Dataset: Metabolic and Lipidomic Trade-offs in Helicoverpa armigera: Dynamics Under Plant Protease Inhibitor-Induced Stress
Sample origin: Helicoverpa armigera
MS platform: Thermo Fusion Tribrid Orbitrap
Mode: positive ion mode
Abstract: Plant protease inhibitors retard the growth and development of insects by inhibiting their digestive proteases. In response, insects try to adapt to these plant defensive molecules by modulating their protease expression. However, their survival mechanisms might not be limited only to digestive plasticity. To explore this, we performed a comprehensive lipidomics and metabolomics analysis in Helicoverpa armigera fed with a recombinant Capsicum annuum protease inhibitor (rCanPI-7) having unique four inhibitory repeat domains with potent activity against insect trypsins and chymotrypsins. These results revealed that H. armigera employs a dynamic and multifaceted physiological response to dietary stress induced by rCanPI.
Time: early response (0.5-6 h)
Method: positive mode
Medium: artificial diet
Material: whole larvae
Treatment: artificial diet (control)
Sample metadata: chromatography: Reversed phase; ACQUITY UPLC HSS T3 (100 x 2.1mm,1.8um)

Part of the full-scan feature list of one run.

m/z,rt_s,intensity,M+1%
607.3774,37,5.1e4,-
357.2107,37,5.1e4,-
371.2258,37,5.1e4,-
260.1586,37,4.7e4,-
636.2672,37,4.5e4,-
272.1585,37,4.4e4,-
304.1744,37,4.4e4,-
316.1844,37,4.3e4,-
343.1951,37,4.3e4,-
585.3705,37,3.9e4,-
393.1267,37,3.9e4,-
508.1991,37,3.9e4,-
358.1948,37,3.7e4,-
283.1730,38,7.6e5,11
377.1428,38,4.6e5,23
425.1079,38,3.2e5,25
239.1472,38,3.1e5,12
365.1546,38,2.8e5,-
273.1191,38,2.6e5,-
300.1995,38,2.5e5,11
371.2374,38,2.4e5,-
409.1806,38,2.1e5,-
283.0493,38,1.9e5,-
437.1790,38,1.7e5,24
344.2254,38,1.7e5,-
317.0973,38,1.6e5,-
257.9911,38,1.6e5,-
415.0985,38,1.6e5,-
453.2065,38,1.4e5,-
403.1947,38,1.4e5,24
273.0722,38,1.1e5,-
401.2842,38,9.3e4,-
375.1272,38,9.0e4,-
541.2586,38,8.4e4,-
263.0773,38,8.0e4,-
257.1453,38,7.5e4,-
222.9866,38,7.4e4,-
316.2095,38,6.5e4,-
320.1581,38,6.4e4,-
353.0608,38,6.3e4,-
382.1881,38,6.0e4,-
483.0728,38,5.7e4,-
291.0821,38,5.6e4,-
348.1156,38,4.7e4,-
391.0365,38,4.7e4,-
277.1150,38,4.6e4,-
540.3358,38,4.2e4,-
281.1046,40,5.2e5,15
263.1370,40,2.6e5,-
281.0068,40,2.3e5,-
256.1736,40,1.1e5,-
265.0330,40,1.1e5,-
260.1949,40,9.8e4,-
407.0105,40,8.9e4,-
269.1240,40,8.0e4,-
301.0927,40,7.5e4,-
369.1873,40,7.1e4,-
313.0661,40,6.5e4,-
342.2362,40,6.0e4,-
279.1681,40,5.9e4,-
255.2160,40,5.3e4,-
306.2113,40,5.0e4,-
302.1477,40,4.9e4,-
357.2372,40,4.4e4,-
274.2106,40,4.4e4,-
319.1130,40,4.3e4,-
523.2517,40,4.2e4,-
439.0608,40,3.9e4,-
387.1388,42,5.5e5,15
349.1597,42,4.3e5,15
305.1338,42,3.7e5,-
570.3364,42,2.6e5,28
312.1895,42,1.3e5,18
288.2009,42,9.2e4,-
366.2099,42,9.2e4,-
369.2105,42,8.7e4,-
291.1182,42,8.6e4,-
335.1442,42,8.3e4,-
417.3293,42,7.1e4,-
261.1079,42,6.9e4,-
342.1999,42,6.4e4,-
299.2530,42,6.3e4,-
399.3188,42,6.0e4,-
372.2564,42,6.0e4,-
376.2204,42,5.8e4,-
267.2047,42,5.8e4,-
412.2067,42,5.4e4,-
672.4359,42,5.2e4,-
311.0869,42,4.5e4,-
333.1285,42,4.4e4,-
584.3155,42,4.3e4,-
314.2150,42,4.1e4,-
267.1253,42,4.1e4,-
322.1849,42,4.0e4,-
331.1128,42,3.9e4,-
393.1859,42,3.8e4,-
484.2983,42,3.8e4,-
478.2891,42,3.8e4,-
328.2305,44,5.0e5,-
383.1802,44,4.3e5,18
345.1284,44,3.0e5,14
267.1782,44,2.9e5,-
311.2041,44,2.3e5,-
300.1914,44,2.0e5,-
606.2763,44,1.4e5,30
479.2486,44,1.3e5,30
284.2046,44,1.1e5,-
531.2530,44,1.1e5,-
357.1284,44,1.1e5,-
455.2010,44,1.0e5,-
359.1440,44,1.0e5,-
301.1025,44,9.9e4,-
459.3033,44,8.7e4,-
309.1076,44,8.5e4,-
307.1728,44,8.2e4,-
285.0737,44,8.0e4,-
496.2998,44,7.1e4,-
306.2616,44,7.0e4,-
604.2606,44,6.9e4,-
283.0921,44,6.8e4,-
327.1181,44,6.2e4,-
347.3135,44,4.6e4,-
497.2589,44,4.6e4,-
357.1647,44,4.5e4,-
267.0973,44,4.5e4,-
431.1647,44,4.4e4,-
457.1803,44,4.4e4,-
361.1596,44,4.2e4,-
287.0870,44,3.9e4,-
353.1427,46,4.9e5,27
412.2430,46,4.4e5,23
439.2062,46,4.0e5,25
381.1647,46,1.9e5,-
311.1232,46,1.9e5,-
371.1439,46,1.8e5,-
313.1388,46,1.6e5,-
437.1905,46,1.3e5,-
566.3051,46,1.3e5,32
385.1959,46,1.3e5,27
466.2877,46,1.2e5,-
337.1387,46,1.1e5,-
457.2166,46,1.1e5,-
329.1336,46,1.0e5,-
260.2201,46,9.7e4,-
435.2206,46,9.5e4,-
403.1699,46,9.0e4,-
415.1699,46,8.5e4,-
339.1179,46,8.5e4,-
297.1077,46,8.3e4,-
399.1751,46,8.3e4,-
369.1283,46,8.2e4,-
548.2946,46,7.7e4,-
299.1233,46,7.5e4,-
295.0920,46,7.4e4,-
265.0816,46,7.2e4,-
353.1337,46,7.0e4,-
315.1181,46,6.8e4,-
413.1543,46,6.7e4,-
320.2156,46,6.6e4,-
339.1544,46,5.8e4,-
397.1596,46,5.3e4,-
343.1492,46,5.0e4,-
367.1494,46,4.9e4,-
473.2118,46,4.1e4,-
345.1648,46,4.1e4,-
393.2005,46,4.1e4,-
349.1387,46,4.0e4,-
257.2204,46,3.9e4,-
411.3188,46,3.9e4,-
453.1854,46,3.8e4,-
431.3447,46,3.8e4,-
343.1129,46,3.8e4,-
441.2218,47,5.0e5,21
943.5202,47,5.0e5,45
441.2929,47,3.9e5,27
269.1728,47,2.3e5,19
395.2165,47,1.6e5,-
330.1940,47,1.3e5,-
341.1336,47,1.1e5,-
307.1883,47,9.5e4,-
285.1074,47,9.0e4,-
292.1964,47,8.9e4,-
292.1746,47,8.3e4,-
422.3081,47,8.2e4,-
356.2770,47,7.1e4,-
411.1750,47,6.7e4,-
410.2275,47,6.6e4,-
307.1283,47,6.3e4,-
413.1907,47,6.0e4,-
439.2773,47,5.9e4,-
387.2115,47,5.7e4,-
325.1388,47,5.2e4,-
367.1367,47,4.8e4,-
379.1489,47,4.7e4,-
459.1960,47,4.7e4,-
981.4758,47,4.6e4,-
385.1597,47,4.5e4,-
529.2372,47,4.4e4,-
257.1729,47,3.8e4,-
344.2096,49,7.6e5,28
590.2817,49,4.9e5,30
309.2038,49,4.8e5,20
568.3207,49,4.1e5,29
340.1550,49,3.1e5,-
397.1959,49,2.8e5,18
510.2792,49,2.5e5,29
328.2224,49,2.4e5,-
273.1829,49,1.3e5,-
508.2636,49,1.2e5,-
385.2557,49,1.1e5,-
342.1521,49,1.1e5,-
415.1987,49,9.2e4,-
325.1986,49,7.8e4,-
396.2693,49,7.4e4,-
308.2198,49,7.1e4,-
309.2249,49,6.3e4,-
471.1959,49,5.8e4,-
320.2772,49,5.3e4,-
282.1445,49,4.3e4,-
418.2771,49,4.2e4,-
398.2874,49,3.8e4,-
965.5020,49,3.7e4,-
427.2635,51,2.3e5,23
334.2928,51,1.6e5,-
574.3073,51,1.5e5,37
268.2226,51,1.5e5,-
312.2485,51,1.3e5,-
481.2642,51,1.2e5,34
462.3394,51,1.2e5,-
496.3237,51,8.9e4,-
401.1546,51,8.8e4,-
383.2398,51,7.1e4,-
367.2064,51,6.4e4,-
387.2703,51,6.1e4,-
407.1568,51,5.2e4,-
341.1699,51,4.6e4,-
447.2112,51,4.3e4,-
448.3239,51,4.2e4,-
427.2063,51,4.0e4,-
331.2648,51,3.8e4,-
554.3417,53,7.4e5,31
291.1933,53,4.5e5,-
295.1285,53,3.0e5,10
458.3445,53,2.3e5,30
344.2407,53,2.1e5,19
405.2719,53,2.0e5,26
395.1802,53,1.9e5,21
269.0789,53,1.6e5,-
588.2659,53,1.6e5,28
297.1441,53,1.5e5,-
465.2905,53,1.4e5,-
592.2979,53,1.4e5,26
466.1723,53,1.4e5,-
391.1829,53,1.3e5,-
363.2980,53,1.1e5,-
474.2584,53,1.1e5,-
327.2142,53,1.1e5,-
363.1542,53,1.1e5,-
399.2826,53,1.0e5,-
513.2426,53,8.2e4,-
449.1460,53,8.2e4,-
490.2531,53,7.8e4,-
289.1777,53,7.5e4,-
423.2326,53,7.4e4,-
369.2221,53,7.2e4,-
512.2949,53,7.2e4,-
463.2745,53,7.1e4,-
399.2115,53,6.8e4,-
456.3290,53,6.6e4,-
349.2348,53,6.0e4,-
347.2403,53,5.3e4,-
402.2822,53,5.1e4,-
309.1442,53,5.0e4,-
255.1937,53,4.7e4,-
265.1779,53,4.5e4,-
285.2040,53,4.4e4,-
347.1804,53,4.1e4,-
461.2382,53,4.0e4,-
362.2512,53,4.0e4,-
265.2142,53,3.9e4,-
341.2298,53,3.7e4,-
297.2402,55,8.6e5,18
351.2116,55,6.6e5,17
371.2167,55,6.3e5,20
311.2193,55,6.0e5,22
355.2428,55,4.9e5,19
275.1985,55,3.4e5,17
463.2537,55,2.9e5,28
349.1960,55,2.8e5,21
532.2999,55,2.7e5,25
315.2506,55,2.5e5,20
441.1280,55,2.2e5,25
329.2299,55,2.2e5,22
288.2512,55,2.1e5,-
333.2612,55,1.9e5,20
393.1646,55,1.9e5,21
280.2331,55,1.3e5,-
515.2583,55,1.2e5,-
425.2480,55,1.1e5,-
516.3285,55,1.0e5,-
281.1698,55,1.0e5,-
536.2928,55,8.7e4,-
572.2915,55,8.3e4,-
576.3240,55,7.7e4,-
502.2400,55,7.6e4,-
321.2038,55,7.5e4,-
279.1545,55,7.1e4,-
941.5046,55,6.7e4,69
381.2227,55,6.6e4,-
492.3134,55,6.5e4,-
339.2143,55,6.2e4,-
347.1594,55,5.9e4,-
516.3051,55,5.2e4,-
323.1595,55,4.9e4,-
283.1155,55,4.7e4,-
683.4666,55,4.7e4,-
446.2726,55,4.6e4,-
497.2690,55,4.5e4,-
530.2774,55,4.3e4,-
447.2798,56,3.4e5,26
431.2146,56,3.2e5,27
267.1207,56,2.6e5,21
369.1671,56,2.4e5,-
401.2981,56,2.2e5,29
277.1891,56,9.8e4,-
375.2090,56,9.6e4,-
467.2010,56,8.8e4,-
253.1391,56,8.7e4,-
377.1698,56,8.2e4,-
266.1497,56,7.9e4,-
542.2824,56,7.7e4,-
412.3029,56,6.8e4,-
261.2195,56,6.2e4,-
325.1751,56,5.4e4,-
293.1068,56,5.2e4,-
421.1958,56,4.0e4,-
372.2717,56,3.9e4,-
372.2407,58,1.1e6,27
475.2769,58,8.2e5,21
293.2089,58,7.3e5,20
260.2565,58,5.6e5,16
409.1593,58,4.4e5,21
370.3288,58,2.8e5,-
258.2771,58,2.5e5,-
331.2454,58,2.5e5,13
349.1749,58,1.7e5,27
394.2326,58,1.6e5,24
433.2386,58,1.4e5,-
317.0468,58,1.2e5,-
255.1473,58,1.2e5,-
356.1444,58,1.1e5,-
418.2195,58,1.0e5,-
499.2843,58,1.0e5,-
494.3291,58,8.2e4,-
477.3026,58,8.0e4,-
338.2665,58,7.7e4,-
301.0730,58,6.7e4,-
376.3030,58,6.4e4,-
445.2851,58,5.2e4,-
265.1051,58,4.5e4,-
302.2666,58,4.5e4,-
379.2564,58,4.1e4,-
263.0894,58,4.1e4,-
558.3128,60,7.4e5,27
574.2867,60,6.3e5,-
492.2686,60,5.2e5,30
556.2971,60,4.9e5,33
379.1853,60,4.4e5,-
572.2711,60,4.0e5,28
556.3571,60,3.1e5,-
369.2608,60,2.4e5,-
502.2877,60,1.9e5,33
323.2194,60,1.9e5,-
267.1934,60,7.9e4,-
409.2531,62,8.3e5,28
318.1887,62,6.7e5,-
348.3082,62,6.5e5,-
476.2735,62,5.3e5,27
351.2502,62,4.5e5,-
423.2823,62,3.7e5,-
363.2115,62,2.1e5,-
460.3600,62,1.6e5,-
507.2317,62,1.4e5,-
404.2978,62,1.3e5,-
414.2123,62,1.2e5,-
380.2744,62,1.0e5,-
421.3143,62,6.0e4,-
274.2604,64,9.3e5,-
427.3136,64,9.0e5,29
453.1642,64,8.7e5,29
383.2166,64,6.5e5,15
649.5220,64,6.2e5,33
381.2009,64,4.8e5,23
445.3238,64,2.9e5,-
440.3339,64,2.8e5,-
346.2563,64,2.6e5,15
398.2388,64,1.4e5,-
372.3080,64,1.2e5,-
460.2662,64,1.2e5,-
366.2305,64,1.1e5,-
